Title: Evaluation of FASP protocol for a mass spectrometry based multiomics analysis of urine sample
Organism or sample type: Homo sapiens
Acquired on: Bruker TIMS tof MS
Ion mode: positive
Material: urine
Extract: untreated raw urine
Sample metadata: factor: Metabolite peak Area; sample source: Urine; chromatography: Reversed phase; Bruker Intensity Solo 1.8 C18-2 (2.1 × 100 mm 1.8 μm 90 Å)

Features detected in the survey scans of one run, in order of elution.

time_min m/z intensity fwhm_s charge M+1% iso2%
0.05 270.974 1.8e4 4 1 8 -
0.05 301.207 4.1e4 1 1 16 -
0.05 329.238 3.2e4 1 1 18 -
0.05 437.180 2.3e4 1 1 20 -
0.05 685.426 2.1e4 1 1 42 12
0.05 413.260 2.1e4 1 1 25 5
0.05 393.292 1.6e4 1 1 27 -
0.05 465.211 1.5e4 1 1 18 6
0.05 369.193 1.3e4 1 1 21 -
0.05 331.219 1.3e4 1 1 20 -
0.05 573.153 1.0e4 1 1 21 -
0.05 360.318 4.9e4 1 1 26 3
0.05 409.156 2.9e4 2 1 24 5
0.05 375.245 1.9e4 2 1 27 6
0.05 641.139 1.2e4 1 1 28 9
0.05 301.137 1.1e4 1 1 23 -
0.05 245.132 1.1e5 2 1 12 2
0.05 289.158 8.2e4 2 1 14 3
0.05 231.117 1.1e4 2 1 14 -
0.06 226.948 4.9e5 3 - - -
0.06 362.921 2.2e5 3 1 7 3
0.06 90.975 1.6e5 2 1 2 1
0.06 838.825 7.5e4 4 - - -
0.06 634.866 8.8e4 3 - - -
0.06 294.934 3.9e4 3 1 6 2
0.06 736.846 2.2e4 3 1 14 -
0.06 805.334 1.1e4 3 - - -
0.06 702.853 1.1e5 4 1 12 4
0.06 498.894 9.9e4 3 - - -
0.06 158.961 7.1e4 3 - - -
0.06 430.907 2.2e5 3 - - -
0.06 974.798 3.3e4 3 1 17 -
0.06 872.819 3.2e4 3 1 15 -
0.06 227.951 1.7e4 4 - - -
0.06 567.884 1.2e4 3 - - -
0.06 1178.758 1.1e4 3 - - -
0.07 1110.772 1.6e4 4 1 21 -
0.07 566.880 1.2e5 3 - - -
0.07 873.320 9.9e3 3 - - -
0.07 770.839 8.3e4 4 - - -
0.07 906.812 4.9e4 4 - - -
0.07 804.832 3.3e4 3 - - -
0.07 940.805 2.0e4 3 1 20 -
0.07 839.327 9.9e3 3 2 114 -
0.07 1042.785 2.4e4 4 1 20 -
0.07 431.911 1.8e4 3 - - -
0.07 1008.792 1.5e4 3 - - -
0.08 1076.779 1.0e4 4 - - -
0.72 68.981 4.4e4 6 - - -
0.72 71.951 3.2e4 6 - - -
0.72 303.022 3.0e4 6 1 31 32
0.72 83.033 1.9e4 5 - - -
0.72 129.038 1.0e4 6 - - -
0.73 84.958 9.6e4 6 1 1 1
0.73 142.999 2.0e4 6 1 6 -
0.73 86.992 1.6e4 6 1 13 22
0.73 56.964 1.6e4 6 - - -
0.74 127.022 2.7e4 6 1 17 21
0.74 243.016 2.2e4 6 - - -
0.74 242.992 2.0e4 6 1 29 29
0.75 258.969 2.9e4 6 1 15 14
0.75 256.978 2.2e4 5 1 18 -
0.75 241.001 1.6e4 6 - - -
0.75 182.960 1.5e4 6 - - -
0.75 442.871 1.3e4 5 1 38 39
0.75 312.915 9.9e3 6 - - -
0.76 214.914 6.2e4 6 - - -
0.76 198.937 5.7e4 6 1 17 15
0.76 328.893 1.7e4 6 1 18 17
0.76 458.849 1.5e4 5 1 21 17
0.76 258.993 1.4e4 6 1 21 -
0.76 344.870 1.3e4 5 1 9 -
0.76 274.945 1.1e4 6 1 7 -
0.81 418.871 1.0e4 5 1 22 23
0.82 304.890 4.8e4 6 1 10 18
0.82 288.916 3.9e4 6 1 11 10
0.82 272.940 1.2e4 6 1 17 16
0.83 320.864 3.3e4 5 1 8 22
0.83 440.863 1.9e4 4 1 12 17
0.83 424.888 1.7e4 4 1 15 -
0.83 456.837 1.1e4 5 1 13 -
0.83 90.975 1.0e4 7 - - -
0.85 242.922 4.7e4 5 1 4 9
0.85 258.895 4.4e4 4 1 4 15
0.85 226.948 2.1e4 6 1 6 -
0.86 122.922 3.0e4 3 - - -
0.86 274.869 2.2e4 4 - - -
0.87 38.963 5.5e4 13 - - -
0.88 189.157 1.1e4 6 1 11 -
0.89 248.867 1.6e4 3 - - -
0.89 264.841 1.4e4 3 - - -
0.90 232.893 1.3e4 6 - - -
0.93 112.894 7.3e4 11 - - -
0.93 114.891 3.3e4 11 - - -
0.94 80.947 1.3e4 14 - - -
0.94 96.920 1.1e4 13 - - -
1.07 219.023 1.2e4 8 - - -
1.13 152.020 5.5e4 7 1 6 8
1.15 265.077 6.2e4 6 1 11 8
1.16 162.110 1.1e4 7 1 16 -
1.17 249.103 7.4e4 7 1 10 -
1.17 44.049 1.7e4 7 - - -
1.17 362.160 9.9e3 6 1 21 -
1.18 114.064 7.6e4 7 1 5 -
1.18 136.046 4.1e4 8 1 5 -
1.22 227.122 3.9e4 8 1 9 -
1.25 138.053 1.0e4 15 - - -
1.28 203.147 5.6e4 8 1 11 -
1.29 229.126 2.6e4 7 1 11 -
1.35 144.100 2.3e4 10 - - -
1.36 365.100 1.9e4 12 - - -
1.42 274.088 1.4e4 20 - - -
1.48 229.115 8.7e4 12 1 16 -
1.49 70.064 2.6e4 12 - - -
1.49 259.088 2.2e4 9 1 13 -
1.49 127.048 1.1e4 10 - - -
1.55 212.100 4.3e4 11 1 12 2
1.57 160.131 1.4e4 9 - - -
1.58 203.136 6.7e4 9 1 13 2
1.58 231.167 1.4e4 9 1 12 -
1.58 242.011 1.4e4 15 - - -
1.68 86.095 1.9e4 8 1 6 -
1.70 84.080 1.8e4 16 1 6 -
1.72 217.151 1.5e5 10 1 15 2
1.77 217.126 1.3e5 9 1 11 -
1.79 269.120 9.1e4 10 1 16 2
1.79 278.119 1.5e4 10 1 15 -
1.79 156.074 1.2e4 9 - - -
1.80 204.120 1.3e5 10 1 12 2
1.80 85.027 2.7e4 9 - - -
1.81 60.080 1.7e4 9 - - -
1.91 209.052 6.2e4 15 1 13 -
1.91 267.055 3.4e4 16 - - -
1.91 191.042 1.8e4 12 1 12 -
1.92 245.073 3.8e4 13 1 12 -
1.92 155.043 1.4e4 15 1 9 -
1.94 179.042 1.4e4 13 - - -
1.97 142.084 1.4e4 19 1 12 -
2.00 344.140 1.6e4 19 1 19 -
2.01 357.044 1.2e4 15 1 18 6
2.12 181.069 2.9e4 14 - - -
2.12 199.079 1.6e4 14 1 9 -
2.13 261.140 1.5e4 16 1 15 -
2.13 247.135 1.3e4 3 - - -
2.13 351.153 1.1e4 5 1 21 -
2.14 286.135 7.2e4 3 1 13 2
2.14 96.043 1.9e4 4 1 7 -
2.14 126.064 1.8e4 3 1 8 -
2.14 188.100 1.8e4 8 1 12 -
2.14 230.121 1.8e4 3 1 11 -
2.14 154.095 1.1e4 3 1 9 -
2.15 70.064 3.6e4 5 1 4 -
2.15 84.080 1.4e4 4 1 5 -
2.15 229.578 1.2e4 4 - - -
2.16 229.151 7.3e5 5 1 15 2
2.17 247.125 1.1e4 4 1 14 -
2.18 282.115 2.3e5 5 1 16 2
2.18 150.075 7.2e4 5 1 8 -
2.19 126.053 9.8e3 6 1 7 -
2.20 220.116 1.9e4 5 1 12 -
2.21 302.082 3.5e4 5 1 14 4
2.21 72.080 1.5e4 10 - - -
2.22 215.136 1.2e4 15 1 11 -
2.23 341.042 1.4e4 8 1 12 11
2.24 210.058 3.4e4 10 1 9 2
2.25 361.057 2.7e4 8 1 13 4
2.26 169.033 1.6e5 10 1 7 1
2.26 215.013 3.4e4 19 1 8 -
2.26 337.059 1.1e4 10 1 16 -
2.27 61.039 3.0e4 12 - - -
2.31 262.125 5.0e4 8 1 13 -
2.31 166.070 2.2e4 7 1 10 -
2.36 130.048 3.0e4 13 1 8 -
2.38 137.043 1.7e4 9 1 8 -
2.40 346.119 3.7e4 10 1 19 3
2.49 235.115 1.7e4 13 1 14 -
2.51 220.116 1.1e4 18 - - -
2.56 231.142 3.1e4 15 1 11 -
2.66 202.116 3.1e4 51 - - -
2.75 469.099 2.5e4 20 - - -
2.84 262.124 1.1e4 20 1 14 -
3.07 182.078 3.4e4 19 1 10 -
3.12 204.131 1.5e4 18 - - -
3.25 288.114 1.2e4 27 - - -
3.26 274.099 1.1e4 47 - - -
3.30 240.105 1.7e4 19 - - -
3.39 256.089 1.2e4 21 1 14 -
3.44 322.072 3.1e4 24 - - -
3.46 276.067 1.0e4 21 1 15 -
3.47 304.061 1.7e4 23 - - -
3.47 344.053 1.4e4 26 1 14 -
3.49 286.051 1.2e4 20 - - -
3.49 174.121 1.0e4 10 1 11 -
3.56 300.151 3.9e4 14 1 16 3
3.59 324.067 1.2e4 27 - - -
3.64 358.155 2.4e4 22 - - -
3.65 241.151 4.5e4 103 - - -
3.83 218.135 3.1e4 18 - - -
3.86 258.104 1.0e4 10 - - -
4.21 174.121 1.2e4 11 1 9 -
